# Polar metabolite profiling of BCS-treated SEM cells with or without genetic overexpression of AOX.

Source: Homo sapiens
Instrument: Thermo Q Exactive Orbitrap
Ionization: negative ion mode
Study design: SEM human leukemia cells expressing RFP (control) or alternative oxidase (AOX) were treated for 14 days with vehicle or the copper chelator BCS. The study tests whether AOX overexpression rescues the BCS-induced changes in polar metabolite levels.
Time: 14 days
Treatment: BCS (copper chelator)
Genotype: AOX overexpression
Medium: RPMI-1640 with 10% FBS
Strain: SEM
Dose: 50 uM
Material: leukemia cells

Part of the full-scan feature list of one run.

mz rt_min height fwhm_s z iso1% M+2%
89.024 0.29 5.2e5 17 - - -
166.054 0.43 4.4e5 13 - - -
166.054 0.58 4.9e5 24 - - -
89.024 0.65 5.1e5 23 - - -
89.024 0.91 5.3e5 24 - - -
272.883 0.98 1.5e5 63 - - -
194.906 0.98 4.1e5 82 - - -
195.906 0.98 6.7e4 79 - - -
166.054 1.00 4.5e5 17 - - -
166.054 1.37 4.9e5 22 - - -
89.024 1.37 4.8e5 20 - - -
865.509 1.68 4.4e5 8 1 55 -
867.523 1.68 2.8e5 6 1 52 -
819.522 1.68 2.8e5 8 - - -
869.536 1.68 1.4e5 6 - - -
581.371 1.68 6.7e4 5 2 69 -
629.275 1.68 5.8e4 5 - - -
647.249 1.70 1.3e5 6 1 47 -
675.282 1.70 9.2e4 6 - - -
645.233 1.70 6.0e4 5 - - -
591.185 1.70 6.0e4 3 - - -
747.521 1.71 1.2e6 7 - - -
775.555 1.71 6.2e5 7 - - -
534.302 1.71 5.1e5 7 1 28 -
465.304 1.71 3.7e5 4 - - -
773.538 1.71 1.8e5 8 - - -
821.536 1.71 1.7e5 6 1 51 -
619.218 1.71 1.6e5 4 - - -
314.133 1.71 1.1e5 5 2 20 -
332.174 1.71 1.1e5 6 - - -
745.505 1.71 9.8e4 6 - - -
594.380 1.71 7.9e4 5 2 76 -
480.225 1.71 5.9e4 4 - - -
417.211 1.71 5.9e4 4 - - -
456.274 1.72 3.7e5 7 1 24 -
653.305 1.72 6.7e4 3 - - -
836.551 1.73 1.0e6 6 1 52 -
786.533 1.73 1.0e6 7 1 51 -
834.532 1.73 9.9e5 7 1 76 -
810.533 1.73 9.1e5 7 1 47 -
790.554 1.73 8.3e5 9 - - -
838.567 1.73 7.0e5 7 1 55 24
861.556 1.73 5.0e5 7 - - -
812.548 1.73 4.8e5 6 - - -
98.398 1.73 4.6e5 6 - - -
473.282 1.73 3.9e5 6 1 34 -
913.583 1.73 3.4e5 6 - - -
864.574 1.73 3.3e5 7 - - -
72.703 1.73 3.2e5 6 - - -
776.559 1.73 3.0e5 6 - - -
87.619 1.73 2.8e5 6 - - -
911.569 1.73 2.7e5 4 1 61 -
774.541 1.73 2.7e5 7 - - -
98.509 1.73 2.5e5 6 - - -
668.283 1.73 2.3e5 4 - - -
859.537 1.73 1.6e5 6 - - -
858.528 1.73 1.6e5 6 - - -
506.270 1.73 1.4e5 4 - - -
98.396 1.73 1.4e5 4 - - -
421.226 1.73 1.0e5 4 - - -
464.246 1.73 9.8e4 3 - - -
466.307 1.73 9.6e4 4 - - -
381.247 1.73 9.2e4 4 - - -
367.232 1.73 8.5e4 4 - - -
626.273 1.75 1.0e6 6 1 28 -
434.309 1.75 8.3e5 6 1 22 -
393.769 1.75 4.7e5 6 - - -
353.216 1.75 2.0e5 5 - - -
463.263 1.75 1.5e5 4 - - -
760.519 1.75 9.4e5 9 - - -
863.571 1.75 7.3e5 7 - - -
748.531 1.75 6.1e5 13 - - -
265.148 1.75 4.4e5 7 - - -
162.982 1.75 3.3e5 6 - - -
768.552 1.75 3.3e5 7 - - -
857.525 1.75 3.2e5 6 - - -
862.560 1.75 3.0e5 6 - - -
814.563 1.75 2.9e5 6 - - -
254.249 1.75 2.0e5 4 - - -
488.256 1.75 1.9e5 4 - - -
296.260 1.75 1.4e5 3 - - -
298.275 1.75 1.3e5 3 - - -
328.286 1.77 7.8e5 6 - - -
323.169 1.77 6.5e5 7 - - -
697.295 1.77 2.3e5 4 - - -
183.011 1.78 1.2e6 9 - - -
750.550 1.78 1.1e6 16 1 51 -
281.248 1.78 1.1e6 10 - - -
767.548 1.78 1.0e6 12 - - -
282.280 1.78 9.6e5 6 - - -
764.529 1.78 8.6e5 12 1 77 -
327.190 1.78 7.3e5 7 - - -
749.193 1.78 6.8e5 7 1 43 -
722.516 1.78 6.5e5 12 1 59 -
269.248 1.78 5.6e5 10 - - -
298.943 1.78 4.4e5 6 - - -
761.520 1.78 3.7e5 9 - - -
326.270 1.78 1.9e5 4 - - -
778.580 1.78 1.8e5 4 - - -
536.503 1.80 2.1e5 4 - - -
339.164 1.80 2.1e5 9 - - -
329.289 1.80 1.9e5 6 - - -
735.174 1.80 1.2e6 7 1 53 18
309.153 1.80 8.5e5 7 - - -
721.159 1.80 7.9e5 7 - - -
299.159 1.80 4.4e5 9 - - -
327.163 1.80 3.5e5 10 - - -
341.179 1.80 2.7e5 8 - - -
325.147 1.80 2.4e5 9 - - -
282.251 1.80 2.1e5 4 - - -
79.957 1.80 1.9e5 7 - - -
506.977 1.80 1.9e5 12 - - -
280.983 1.80 1.6e5 5 - - -
740.525 1.80 1.4e5 6 - - -
382.999 1.82 6.3e5 9 - - -
229.017 1.82 2.9e5 9 - - -
275.979 1.83 1.4e6 8 - - -
391.024 1.83 1.3e6 9 - - -
447.135 1.83 1.2e6 9 1 26 -
224.002 1.83 1.2e6 9 - - -
151.981 1.83 9.4e5 10 - - -
305.019 1.83 8.9e5 8 - - -
742.542 1.83 8.6e5 18 1 60 -
336.327 1.83 7.6e5 8 - - -
259.984 1.83 7.2e5 9 - - -
94.753 1.83 6.9e5 9 - - -
105.751 1.83 6.6e5 9 - - -
257.990 1.83 5.0e5 9 - - -
179.017 1.83 4.9e5 10 - - -
869.581 1.83 4.3e5 12 - - -
334.001 1.83 4.0e5 9 - - -
337.012 1.83 3.9e5 8 - - -
815.032 1.83 3.9e5 6 - - -
108.003 1.83 3.7e5 9 - - -
894.590 1.83 3.6e5 6 - - -
122.990 1.83 3.2e5 7 - - -
872.604 1.83 3.1e5 16 - - -
334.978 1.83 3.0e5 6 - - -
154.996 1.83 3.0e5 10 - - -
135.986 1.83 2.7e5 7 - - -
164.017 1.83 2.2e5 6 - - -
154.962 1.83 2.0e5 10 - - -
241.217 1.85 4.9e5 9 - - -
289.024 1.85 3.4e5 6 - - -
868.576 1.85 9.3e5 10 - - -
842.561 1.85 8.4e5 10 - - -
168.966 1.85 7.1e5 9 - - -
818.559 1.85 6.1e5 15 - - -
290.990 1.85 5.6e5 8 - - -
318.998 1.85 5.6e5 9 - - -
383.007 1.85 5.5e5 9 - - -
295.137 1.85 4.6e5 7 - - -
363.978 1.85 4.2e5 9 - - -
154.984 1.85 4.0e5 9 - - -
288.015 1.85 3.3e5 7 - - -
392.028 1.85 2.9e5 6 - - -
94.226 1.85 2.8e5 7 - - -
277.181 1.85 2.8e5 8 - - -
279.160 1.85 2.6e5 8 - - -
341.060 1.85 2.5e5 6 - - -
262.988 1.85 1.4e5 4 - - -
248.080 1.87 8.3e5 9 - - -
349.030 1.87 2.1e5 8 - - -
798.253 1.88 1.0e6 6 - - -
848.608 1.88 9.6e5 34 - - -
792.543 1.88 9.4e5 13 1 66 -
847.597 1.88 8.7e5 18 - - -
744.557 1.88 8.3e5 37 1 58 -
212.002 1.88 8.0e5 10 - - -
870.592 1.88 7.7e5 18 1 70 -
420.033 1.88 7.4e5 8 - - -
185.969 1.88 5.9e5 13 - - -
225.010 1.88 4.7e5 6 - - -
123.999 1.88 4.6e5 13 - - -
223.028 1.88 4.6e5 8 - - -
239.129 1.88 4.1e5 7 - - -
310.174 1.88 3.9e5 8 - - -
832.986 1.88 3.9e5 4 - - -
309.984 1.88 3.3e5 9 - - -
843.564 1.88 3.2e5 7 - - -
257.175 1.88 1.8e5 6 - - -
184.961 1.88 1.7e5 9 - - -
241.181 1.88 1.5e5 6 - - -
393.022 1.89 9.2e5 7 - - -
423.043 1.89 9.2e5 12 - - -
409.984 1.89 4.4e5 8 - - -
457.974 1.89 3.2e5 8 - - -
338.106 1.89 2.1e5 6 - - -
673.485 1.89 1.3e5 3 - - -
205.160 1.90 4.6e5 12 - - -
410.978 1.90 4.5e5 8 - - -
352.981 1.90 4.3e5 13 - - -
423.224 1.90 4.0e5 3 - - -
332.974 1.90 3.9e5 9 - - -
210.041 1.90 3.6e5 15 - - -
213.186 1.90 2.9e5 10 - - -
844.576 1.90 2.9e5 10 - - -
422.759 1.90 2.8e5 4 - - -
195.139 1.90 2.6e5 7 - - -
768.554 1.90 2.3e5 13 - - -
